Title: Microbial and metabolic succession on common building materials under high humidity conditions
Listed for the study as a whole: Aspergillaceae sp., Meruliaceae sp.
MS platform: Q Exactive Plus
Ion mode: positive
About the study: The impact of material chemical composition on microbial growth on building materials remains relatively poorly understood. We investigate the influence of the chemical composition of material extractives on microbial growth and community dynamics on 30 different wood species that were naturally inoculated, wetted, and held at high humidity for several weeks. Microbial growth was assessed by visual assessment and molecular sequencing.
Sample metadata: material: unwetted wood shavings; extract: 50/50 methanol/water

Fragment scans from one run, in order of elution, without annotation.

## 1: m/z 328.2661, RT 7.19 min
m/z 75.026 <999> / 93.037 <70> / 98.984 <824> / 117.073 <51> / 134.031 <33> / 140.009 <30> / 153.018 <370> / 286.220 <117> / 294.819 <32> / 304.226 <36>.

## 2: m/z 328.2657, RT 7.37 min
m/z 75.026 <999> / 93.036 <39> / 98.984 <925> / 117.073 <135> / 153.018 <170> / 286.220 <123>.

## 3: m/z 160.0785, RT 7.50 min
m/z 56.942 <58> / 72.937 <87> / 74.042 <129> / 75.026 <621> / 89.042 <31> / 92.052 <514> / 93.036 <53> / 95.085 <40> / 97.969 <130> / 101.059 <38> / 103.054 <41> / 105.070 <41> / 113.964 <559> / 117.072 <50> / 118.032 <999> / 119.031 <34> / 127.979 <33> / 131.049 <113> / 133.065 <288> / 136.042 <186> / 141.959 <62> / 160.079 <41>.

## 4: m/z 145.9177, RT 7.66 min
m/z 115.054 <33> / 117.070 <999> / 118.073 <138> / 127.054 <266>.

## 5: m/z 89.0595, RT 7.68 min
m/z 61.029 <999> / 70.065 <194> / 72.044 <288> / 72.081 <132> / 89.059 <111>.

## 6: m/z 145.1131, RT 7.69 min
m/z 117.070 <999> / 118.073 <80> / 127.054 <302>.

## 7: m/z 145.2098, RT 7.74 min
m/z 115.054 <57> / 117.070 <999> / 118.073 <89> / 127.054 <288>.

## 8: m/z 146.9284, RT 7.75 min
m/z 117.070 <158> / 118.073 <999> / 119.077 <42> / 128.057 <274> / 136.971 <30>.

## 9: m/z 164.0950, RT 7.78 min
m/z 117.070 <108> / 127.054 <32> / 145.065 <999> / 146.068 <273>.

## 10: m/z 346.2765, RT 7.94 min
m/z 75.026 <999> / 93.036 <60> / 117.073 <138> / 137.059 <262> / 145.064 <174> / 242.229 <32> / 286.219 <572> / 304.229 <272>.

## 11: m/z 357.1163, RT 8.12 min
m/z 117.033 <33> / 145.028 <260> / 161.096 <134> / 176.120 <42> / 177.054 <999> / 177.088 <50> / 178.058 <52> / 249.184 <99>.

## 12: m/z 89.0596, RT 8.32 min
m/z 61.029 <999> / 70.065 <163> / 72.044 <212> / 72.081 <43> / 89.059 <54>.
